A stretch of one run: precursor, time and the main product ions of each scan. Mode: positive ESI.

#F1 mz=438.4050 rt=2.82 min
(59.063 27), (196.040 1), (239.149 7), (311.295 92), (372.056 1), (405.305 2), (405.343 1), (421.351 3), (429.037 2), (430.321 1), (430.391 100), (438.405 37)

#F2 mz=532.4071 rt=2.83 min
(59.064 5), (181.025 3), (184.071 3), (240.098 5), (264.062 2), (274.974 2), (311.294 14), (421.352 2), (430.389 20), (435.252 2), (438.400 11), (438.425 5), (473.300 4), (508.243 2), (508.315 2), (508.378 100), (508.422 9), (532.407 16)

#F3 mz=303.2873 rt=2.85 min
(57.073 36), (59.064 41), (89.058 28), (97.102 11), (107.077 20), (145.105 13), (157.021 10), (176.935 4), (177.056 7), (257.184 13), (303.287 100)

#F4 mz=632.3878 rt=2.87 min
(184.072 4), (341.309 1), (449.245 5), (491.376 11), (492.355 1), (493.415 1), (508.791 1), (510.294 12), (510.393 100), (570.180 1), (572.183 1), (573.166 2), (604.180 1), (614.383 2), (632.392 18)

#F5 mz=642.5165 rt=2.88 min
(299.295 5), (343.320 4), (415.255 3), (449.243 4), (491.372 25), (510.292 5), (510.355 7), (510.391 41), (510.443 3), (570.182 4), (573.163 3), (625.489 21), (632.170 36), (632.395 33), (632.435 3), (632.512 4), (632.581 4), (642.516 100)

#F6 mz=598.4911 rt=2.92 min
(177.110 1), (184.072 11), (355.330 1), (371.231 1), (381.302 2), (445.269 1), (488.312 2), (518.365 2), (520.375 9), (538.385 100), (538.492 1), (581.465 10), (598.491 36)

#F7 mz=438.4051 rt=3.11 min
(59.063 83), (149.024 15), (169.025 10), (177.110 5), (209.967 3), (239.149 89), (263.235 5), (284.301 7), (337.236 4), (337.276 2), (355.199 3), (378.190 4), (403.360 3), (421.247 3), (421.271 5), (421.349 23), (421.372 5), (438.399 100)

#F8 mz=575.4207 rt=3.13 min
(59.063 11), (149.074 1), (195.036 1), (239.147 1), (294.320 2), (310.274 4), (387.304 24), (421.350 1), (438.387 1), (438.407 1), (449.383 15), (466.261 2), (466.329 4), (466.413 9), (499.355 11), (517.366 11), (573.600 1), (575.419 100)

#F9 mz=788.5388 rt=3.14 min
(184.072 12), (309.207 1), (310.275 2), (327.218 2), (328.224 2), (383.245 1), (387.303 10), (443.268 7), (444.273 8), (499.360 6), (517.365 5), (575.420 45), (636.494 1), (647.488 1), (728.543 7), (752.505 1), (770.524 6), (788.542 100)

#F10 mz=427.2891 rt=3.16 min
(175.045 17), (195.036 28), (250.995 6), (268.949 5), (309.213 5), (323.226 10), (327.217 9), (327.287 24), (329.007 11), (341.238 12), (353.039 4), (367.258 5), (367.282 100), (371.056 53), (383.257 17), (383.310 4), (383.333 10), (427.293 24)

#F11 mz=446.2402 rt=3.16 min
(175.045 15), (195.031 17), (309.213 7), (311.003 7), (323.233 8), (327.222 12), (327.298 8), (329.007 9), (345.297 14), (367.283 100), (371.054 30), (383.256 17), (383.331 7), (405.231 13), (427.291 16), (427.314 9), (427.341 15), (446.240 15)

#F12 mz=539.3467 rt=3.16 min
(195.036 21), (269.005 8), (310.275 16), (327.218 11), (341.237 7), (367.285 32), (371.061 15), (383.253 6), (387.306 34), (405.229 5), (427.293 6), (427.340 10), (446.242 6), (499.355 20), (517.202 7), (517.254 29), (517.379 11), (539.350 100)

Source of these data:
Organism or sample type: Rattus norvegicus
Preparation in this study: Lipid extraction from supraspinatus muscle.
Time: 30 days after surgery
Health: rotator cuff tear
Material: supraspinatus muscle
Setting: right shoulder
Study: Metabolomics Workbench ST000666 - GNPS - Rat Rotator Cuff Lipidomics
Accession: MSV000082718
